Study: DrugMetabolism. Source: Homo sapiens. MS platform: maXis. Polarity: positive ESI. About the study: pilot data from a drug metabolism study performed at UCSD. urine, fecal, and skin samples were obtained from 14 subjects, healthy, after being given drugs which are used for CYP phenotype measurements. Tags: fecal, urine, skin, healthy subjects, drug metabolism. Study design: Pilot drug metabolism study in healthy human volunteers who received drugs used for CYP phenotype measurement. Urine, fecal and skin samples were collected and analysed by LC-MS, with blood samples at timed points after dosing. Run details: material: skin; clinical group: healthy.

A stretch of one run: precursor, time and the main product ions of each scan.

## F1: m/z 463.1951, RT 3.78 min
{99.041, 1};{123.039, 1};{149.059, 2};{175.114, 1};{207.136, 1};{223.140, 1};{227.124, 1};{261.110, 1};{306.156, 1};{325.148, 1};{347.107, 5};{357.655, 1};{444.259, 1};{447.275, 1};{447.328, 2};{461.252, 6};{461.279, 6};{463.194, 100}

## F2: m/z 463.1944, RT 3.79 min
{95.082, 1};{133.101, 1};{155.108, 1};{167.109, 1};{195.123, 1};{245.142, 1};{265.142, 1};{267.154, 1};{347.113, 5};{403.213, 1};{427.284, 2};{445.294, 1};{447.307, 1};{460.275, 2};{461.184, 1};{461.251, 11};{461.289, 9};{463.194, 100}

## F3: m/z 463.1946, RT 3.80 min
{137.060, 2};{143.105, 2};{149.097, 1};{155.108, 2};{207.136, 1};{231.096, 2};{233.153, 2};{245.020, 1};{267.155, 1};{293.172, 2};{346.206, 2};{347.107, 5};{429.285, 1};{447.332, 1};{460.333, 4};{461.249, 9};{461.294, 6};{463.194, 100}

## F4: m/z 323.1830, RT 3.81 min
{135.109, 15};{141.087, 17};{163.068, 14};{165.084, 18};{166.089, 10};{167.068, 10};{181.083, 27};{197.088, 10};{221.079, 33};{249.049, 10};{252.121, 17};{277.135, 10};{277.172, 13};{285.128, 13};{301.139, 17};{321.166, 38};{321.202, 100};{323.181, 97}

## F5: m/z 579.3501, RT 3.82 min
{143.103, 7};{227.125, 7};{337.105, 12};{363.216, 9};{373.225, 8};{395.210, 10};{401.213, 8};{421.259, 7};{423.198, 10};{435.231, 6};{437.252, 6};{461.253, 7};{463.268, 11};{525.305, 7};{543.311, 11};{576.325, 15};{577.336, 100};{579.348, 99}

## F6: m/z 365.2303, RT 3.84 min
{155.107, 2};{157.102, 2};{163.077, 3};{190.102, 2};{206.088, 2};{207.091, 4};{273.142, 2};{279.155, 3};{306.183, 2};{307.156, 3};{319.198, 3};{327.229, 2};{345.213, 2};{349.160, 2};{349.191, 3};{349.230, 2};{363.215, 16};{365.230, 100}

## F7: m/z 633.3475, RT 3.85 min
{171.100, 30};{189.112, 32};{227.127, 100};{316.283, 49};{335.215, 36};{369.228, 43};{387.241, 64};{407.241, 53};{415.231, 54};{427.233, 42};{445.238, 55};{471.258, 36};{595.350, 67};{596.346, 34};{613.362, 33};{615.341, 57};{631.345, 42};{631.386, 44}

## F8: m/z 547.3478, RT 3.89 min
{125.094, 12};{171.101, 19};{189.111, 15};{217.141, 11};{218.148, 9};{227.127, 21};{245.142, 16};{337.109, 17};{359.244, 38};{369.226, 23};{371.237, 10};{387.237, 100};{388.240, 29};{511.330, 27};{529.336, 61};{530.342, 28};{545.271, 8};{545.342, 43}

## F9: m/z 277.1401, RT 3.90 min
{81.065, 7};{99.078, 9};{122.060, 9};{123.080, 11};{125.055, 19};{127.111, 9};{149.128, 7};{152.052, 9};{175.111, 8};{179.104, 8};{191.143, 7};{205.133, 9};{208.114, 9};{209.118, 18};{232.165, 8};{237.164, 8};{261.182, 13};{277.141, 100}

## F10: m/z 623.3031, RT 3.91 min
{331.950, 6};{393.966, 8};{413.981, 5};{415.976, 5};{455.986, 7};{475.988, 7};{477.989, 15};{540.006, 36};{558.016, 14};{620.377, 6};{621.413, 9};{623.306, 100}

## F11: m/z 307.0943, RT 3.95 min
{141.014, 4};{145.066, 4};{154.117, 4};{173.139, 4};{189.117, 8};{217.076, 8};{222.126, 5};{227.059, 4};{245.070, 12};{246.067, 5};{263.081, 17};{264.154, 5};{276.197, 5};{289.178, 6};{291.195, 5};{297.150, 4};{305.177, 15};{307.096, 100}

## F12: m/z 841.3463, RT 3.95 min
{173.094, 1};{221.125, 2};{339.194, 2};{399.222, 2};{421.201, 2};{541.231, 2};{601.256, 2};{661.263, 2};{721.307, 9};{722.308, 3};{781.325, 18};{782.325, 8};{783.333, 2};{837.463, 1};{838.447, 2};{839.425, 1};{839.478, 3};{841.347, 100}

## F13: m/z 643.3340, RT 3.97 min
{227.127, 24};{228.125, 8};{329.174, 8};{383.209, 10};{401.219, 12};{407.245, 9};{415.230, 10};{451.233, 10};{453.182, 21};{454.220, 8};{455.226, 21};{471.183, 20};{623.339, 8};{623.383, 8};{640.336, 16};{640.411, 9};{641.285, 100};{641.345, 23}

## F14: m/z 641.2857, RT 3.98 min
{227.130, 26};{245.067, 10};{263.075, 8};{337.104, 7};{397.222, 4};{401.216, 4};{415.167, 7};{453.178, 26};{453.253, 4};{454.188, 5};{455.214, 4};{471.190, 14};{595.363, 5};{603.326, 4};{625.325, 7};{638.362, 7};{639.334, 28};{641.288, 100}

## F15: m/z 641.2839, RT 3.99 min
{125.093, 7};{183.102, 9};{189.110, 7};{227.128, 25};{245.067, 8};{263.080, 9};{295.153, 7};{325.195, 8};{337.108, 9};{381.238, 7};{453.178, 24};{471.193, 15};{471.220, 8};{638.273, 8};{638.314, 9};{638.358, 15};{639.331, 45};{641.287, 100}

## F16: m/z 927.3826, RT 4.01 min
{189.119, 1};{247.147, 1};{365.212, 2};{517.315, 1};{567.248, 2};{611.280, 1};{641.279, 1};{687.295, 1};{807.337, 3};{808.354, 1};{867.359, 16};{868.367, 4};{869.356, 2};{923.421, 2};{923.476, 2};{924.506, 2};{925.501, 2};{927.383, 100}

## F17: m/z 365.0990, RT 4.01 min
{135.080, 7};{145.100, 6};{153.098, 6};{162.977, 13};{180.987, 28};{183.076, 6};{199.001, 9};{205.075, 7};{207.140, 8};{237.052, 13};{245.207, 6};{255.066, 8};{277.143, 7};{347.185, 7};{363.182, 18};{363.212, 42};{363.247, 9};{365.103, 100}

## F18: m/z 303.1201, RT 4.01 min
{85.062, 7};{109.047, 6};{113.088, 7};{163.040, 7};{167.144, 7};{185.113, 8};{189.122, 7};{193.159, 9};{208.092, 7};{217.095, 7};{223.007, 9};{249.122, 10};{251.121, 7};{274.156, 8};{283.179, 8};{286.184, 10};{293.677, 7};{303.122, 100}

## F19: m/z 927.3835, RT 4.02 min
{268.262, 5};{269.267, 1};{365.216, 1};{371.326, 6};{438.200, 1};{567.261, 2};{627.282, 2};{687.298, 1};{747.329, 2};{807.336, 4};{808.359, 3};{809.348, 1};{867.362, 13};{868.365, 7};{869.371, 3};{924.483, 2};{925.498, 2};{927.382, 100}

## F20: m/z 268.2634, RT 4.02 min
{97.056, 1};{99.040, 4};{99.075, 2};{179.023, 1};{192.995, 1};{201.100, 2};{211.209, 2};{215.099, 2};{215.174, 2};{223.169, 2};{225.090, 2};{233.151, 2};{236.067, 2};{244.104, 2};{249.115, 2};{249.142, 2};{251.202, 3};{268.265, 100}

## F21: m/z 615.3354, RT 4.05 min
{125.097, 15};{183.102, 16};{227.128, 48};{305.135, 14};{337.111, 20};{377.193, 20};{381.127, 28};{383.201, 17};{407.248, 14};{409.223, 24};{415.233, 15};{427.229, 23};{441.252, 14};{579.304, 17};{597.322, 24};{611.344, 17};{612.341, 100};{613.332, 64}

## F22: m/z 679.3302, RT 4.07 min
{199.166, 7};{223.130, 7};{227.129, 7};{228.131, 7};{273.185, 7};{335.220, 8};{337.103, 16};{337.247, 6};{338.103, 10};{349.201, 7};{365.137, 61};{366.140, 8};{381.129, 15};{437.210, 7};{492.221, 6};{677.369, 28};{677.425, 20};{679.331, 100}

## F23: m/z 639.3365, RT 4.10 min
{169.124, 4};{199.121, 4};{209.115, 5};{213.114, 4};{227.124, 6};{277.211, 6};{305.177, 3};{335.221, 7};{337.105, 4};{338.104, 4};{341.190, 4};{363.203, 4};{437.220, 4};{636.327, 7};{636.372, 8};{637.331, 14};{637.386, 14};{639.338, 100}

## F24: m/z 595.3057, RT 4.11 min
{123.038, 6};{123.079, 4};{195.100, 5};{227.131, 4};{267.153, 4};{275.136, 4};{279.158, 5};{349.202, 4};{351.176, 5};{377.186, 6};{407.205, 6};{437.212, 4};{451.257, 6};{521.293, 4};{592.311, 8};{592.381, 9};{593.333, 36};{595.310, 100}

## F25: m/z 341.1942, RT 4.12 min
{108.087, 6};{125.091, 12};{133.061, 6};{163.074, 61};{181.088, 7};{181.119, 7};{183.136, 9};{209.116, 8};{277.258, 6};{288.149, 7};{323.232, 7};{325.199, 19};{332.161, 6};{339.114, 7};{339.181, 8};{339.216, 6};{339.249, 19};{341.195, 100}

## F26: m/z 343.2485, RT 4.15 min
{95.084, 13};{105.030, 73};{123.079, 9};{125.092, 19};{126.096, 9};{127.110, 19};{149.058, 60};{150.061, 16};{163.073, 100};{164.077, 9};{212.987, 10};{238.997, 11};{265.003, 13};{283.026, 54};{317.098, 8};{327.270, 9};{341.125, 10};{343.251, 59}

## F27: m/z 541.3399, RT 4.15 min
{125.094, 21};{143.103, 40};{155.105, 24};{221.156, 19};{227.130, 42};{334.101, 19};{353.232, 57};{354.233, 21};{369.224, 41};{399.236, 91};{400.241, 24};{487.338, 25};{505.342, 19};{507.376, 28};{521.341, 43};{523.336, 29};{524.372, 21};{541.338, 100}

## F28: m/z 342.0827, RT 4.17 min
{105.030, 100};{149.057, 100};{150.062, 7};{163.075, 10};{182.971, 7};{194.975, 4};{212.983, 5};{238.999, 17};{265.017, 8};{267.014, 4};{281.032, 5};{283.025, 84};{284.027, 7};{285.026, 9};{340.110, 8};{342.085, 18}

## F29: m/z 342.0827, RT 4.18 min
{105.030, 75};{106.032, 6};{149.057, 100};{150.062, 8};{163.074, 11};{239.000, 19};{265.017, 7};{267.014, 8};{281.030, 8};{283.026, 88};{284.028, 10};{285.028, 10};{340.116, 6};{342.082, 13}

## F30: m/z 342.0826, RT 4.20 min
{105.030, 72};{106.032, 10};{149.057, 100};{150.064, 14};{163.073, 16};{212.983, 6};{230.993, 5};{239.000, 13};{257.009, 5};{265.014, 10};{267.013, 5};{283.026, 88};{284.031, 9};{285.025, 13};{340.113, 13};{342.081, 18}

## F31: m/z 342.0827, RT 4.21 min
{105.030, 100};{149.058, 90};{150.068, 7};{161.059, 6};{163.073, 35};{182.973, 8};{195.025, 6};{239.000, 11};{267.020, 8};{269.127, 6};{282.952, 7};{283.027, 63};{284.030, 21};{285.031, 10};{307.260, 13};{323.221, 7};{340.115, 18};{342.079, 15}

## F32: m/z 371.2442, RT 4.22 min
{109.098, 4};{111.077, 6};{125.094, 22};{127.107, 5};{143.106, 7};{149.059, 7};{153.092, 6};{171.101, 4};{189.113, 21};{190.117, 5};{211.108, 4};{227.127, 5};{229.146, 4};{263.082, 5};{268.269, 5};{335.228, 5};{369.227, 4};{371.243, 100}

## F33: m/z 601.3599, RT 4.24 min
{171.100, 22};{187.136, 18};{189.111, 20};{227.129, 100};{228.131, 29};{337.107, 43};{338.106, 19};{397.219, 73};{413.255, 88};{414.256, 32};{415.234, 78};{416.235, 35};{583.351, 55};{584.349, 34};{585.325, 23};{598.332, 17};{599.323, 28};{599.388, 21}

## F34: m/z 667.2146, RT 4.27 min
{233.077, 4};{337.105, 100};{338.107, 24};{339.253, 7};{353.101, 12}

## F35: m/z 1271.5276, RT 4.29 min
{221.130, 1};{359.202, 1};{520.340, 1};{644.752, 1};{971.416, 2};{1031.443, 1};{1091.478, 2};{1092.444, 1};{1093.476, 1};{1151.483, 6};{1152.481, 2};{1153.487, 1};{1182.748, 1};{1211.507, 6};{1212.502, 3};{1213.498, 2};{1243.004, 1};{1271.530, 100}

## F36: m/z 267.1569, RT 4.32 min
{81.061, 4};{91.046, 5};{95.082, 12};{99.040, 5};{116.987, 4};{123.082, 4};{123.113, 4};{137.092, 4};{163.071, 4};{167.106, 5};{177.110, 7};{181.024, 5};{213.094, 4};{215.062, 5};{250.187, 6};{251.197, 5};{254.132, 4};{267.157, 100}

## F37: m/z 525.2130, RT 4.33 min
{149.054, 6};{207.136, 4};{227.157, 4};{252.124, 4};{253.139, 5};{261.108, 9};{269.130, 4};{305.096, 9};{403.177, 5};{409.131, 5};{488.347, 5};{489.353, 12};{505.356, 6};{507.365, 7};{522.332, 5};{523.165, 4};{523.331, 13};{525.209, 100}

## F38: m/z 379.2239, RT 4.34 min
{123.085, 6};{147.111, 7};{175.015, 100};{176.021, 18};{193.023, 29};{249.085, 72};{249.137, 7};{268.167, 6};{297.100, 6};{305.153, 15};{323.166, 19};{343.265, 15};{361.237, 5};{363.251, 14};{364.256, 6};{370.219, 6};{377.229, 39};{379.225, 76}

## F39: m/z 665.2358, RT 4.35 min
{337.104, 56};{338.111, 8};{351.120, 100};{352.125, 22}

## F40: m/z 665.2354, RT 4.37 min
{337.106, 78};{338.109, 19};{351.121, 100};{352.125, 19};{353.127, 6};{663.433, 10}

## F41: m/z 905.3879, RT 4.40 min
{237.112, 5};{289.150, 5};{296.291, 7};{575.289, 4};{577.287, 6};{579.355, 5};{589.308, 8};{596.286, 5};{605.288, 5};{610.247, 7};{685.336, 4};{845.373, 9};{846.371, 9};{902.490, 8};{903.283, 4};{903.459, 10};{903.567, 9};{905.386, 100}

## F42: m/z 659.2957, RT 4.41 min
{289.123, 4};{337.106, 14};{345.180, 100};{346.184, 17};{657.390, 7}

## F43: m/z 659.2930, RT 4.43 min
{124.078, 13};{150.061, 12};{331.223, 12};{337.107, 21};{338.108, 15};{344.193, 11};{345.178, 94};{346.186, 15};{346.211, 13};{347.159, 100};{347.214, 15};{607.394, 11};{639.418, 14};{656.371, 15};{656.429, 13};{656.848, 13};{657.346, 25};{657.382, 28}

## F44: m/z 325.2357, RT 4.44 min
{98.981, 6};{99.081, 6};{131.088, 9};{137.000, 12};{138.978, 19};{154.122, 5};{155.009, 16};{155.101, 6};{156.988, 82};{175.000, 7};{213.054, 54};{214.060, 20};{239.196, 5};{269.117, 18};{307.261, 5};{323.188, 9};{323.225, 5};{325.235, 100}

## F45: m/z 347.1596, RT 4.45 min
{107.049, 7};{121.063, 8};{127.076, 9};{134.098, 8};{181.148, 9};{207.213, 8};{235.047, 9};{235.148, 7};{243.146, 8};{258.077, 7};{282.285, 7};{285.117, 8};{291.099, 57};{309.273, 15};{345.180, 12};{345.205, 12};{345.241, 8};{347.164, 100}

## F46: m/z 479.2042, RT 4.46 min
{93.068, 5};{127.110, 4};{139.110, 4};{219.180, 4};{241.106, 5};{263.162, 10};{274.192, 4};{277.223, 4};{293.169, 4};{303.196, 4};{308.296, 10};{461.289, 6};{461.320, 6};{476.271, 4};{476.314, 5};{477.282, 25};{477.315, 18};{479.203, 100}

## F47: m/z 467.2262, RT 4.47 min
{123.053, 10};{125.094, 9};{153.087, 7};{205.159, 7};{229.193, 8};{233.078, 7};{283.089, 7};{311.158, 7};{337.196, 8};{362.121, 9};{407.203, 15};{447.266, 8};{449.247, 7};{449.322, 13};{465.282, 9};{465.301, 12};{465.331, 15};{467.224, 100}

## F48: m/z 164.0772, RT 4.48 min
{105.030, 100};{106.033, 11};{164.077, 31}

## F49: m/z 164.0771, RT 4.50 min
{105.030, 100};{106.034, 19};{164.076, 40}

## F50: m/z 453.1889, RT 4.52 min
{107.078, 1};{125.097, 1};{127.102, 1};{153.087, 1};{163.131, 1};{217.108, 1};{255.152, 1};{317.201, 2};{331.147, 2};{349.218, 1};{357.174, 1};{434.192, 1};{435.298, 1};{437.320, 1};{450.288, 1};{451.270, 2};{451.296, 3};{453.189, 100}

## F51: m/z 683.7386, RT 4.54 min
{133.085, 7};{177.113, 6};{188.103, 5};{210.116, 4};{232.123, 4};{243.152, 4};{291.235, 4};{311.202, 4};{337.104, 12};{338.106, 11};{365.137, 22};{366.141, 24};{367.144, 8};{680.461, 6};{681.398, 8};{681.745, 13};{682.078, 9};{683.735, 100}

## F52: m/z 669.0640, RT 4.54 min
{89.055, 6};{121.061, 3};{133.082, 6};{144.074, 3};{166.086, 6};{177.110, 4};{210.116, 5};{291.234, 3};{325.199, 2};{355.224, 3};{365.139, 3};{451.237, 3};{495.260, 3};{661.731, 3};{666.721, 4};{667.061, 9};{667.401, 18};{669.060, 100}

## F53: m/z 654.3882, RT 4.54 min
{89.055, 5};{102.065, 3};{133.083, 9};{177.110, 7};{184.072, 3};{210.117, 5};{221.137, 6};{227.127, 3};{247.206, 5};{291.230, 5};{337.106, 4};{353.179, 4};{365.136, 6};{407.207, 3};{652.045, 10};{652.395, 15};{652.730, 13};{654.385, 100}

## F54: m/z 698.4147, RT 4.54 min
{133.083, 9};{163.074, 47};{177.107, 9};{283.176, 6};{291.235, 8};{335.172, 10};{343.153, 6};{353.179, 22};{354.176, 6};{365.139, 10};{677.315, 8};{678.328, 8};{695.326, 23};{696.073, 9};{696.328, 16};{696.420, 21};{696.761, 19};{698.411, 100}

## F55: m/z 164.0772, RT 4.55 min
{105.030, 100};{106.033, 11};{164.077, 33}

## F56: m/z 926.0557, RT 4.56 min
{87.040, 1};{89.057, 1};{133.084, 3};{165.092, 1};{175.098, 1};{177.109, 1};{188.100, 1};{210.117, 1};{311.205, 1};{451.229, 1};{583.283, 1};{882.512, 1};{892.554, 1};{922.544, 4};{923.055, 8};{923.576, 6};{924.080, 4};{926.053, 100}

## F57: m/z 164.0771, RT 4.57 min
{105.030, 100};{106.033, 12};{164.078, 39}

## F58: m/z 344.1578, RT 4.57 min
{105.030, 16};{163.074, 100};{164.077, 11}

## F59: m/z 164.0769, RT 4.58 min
{105.030, 100};{106.033, 11};{164.077, 38}

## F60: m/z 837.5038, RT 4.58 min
{87.039, 1};{89.055, 2};{131.069, 1};{133.083, 4};{144.074, 1};{166.087, 1};{177.110, 3};{188.102, 1};{221.139, 2};{243.152, 1};{247.205, 2};{291.232, 3};{794.449, 1};{804.492, 1};{834.491, 3};{835.016, 10};{835.520, 10};{837.500, 100}
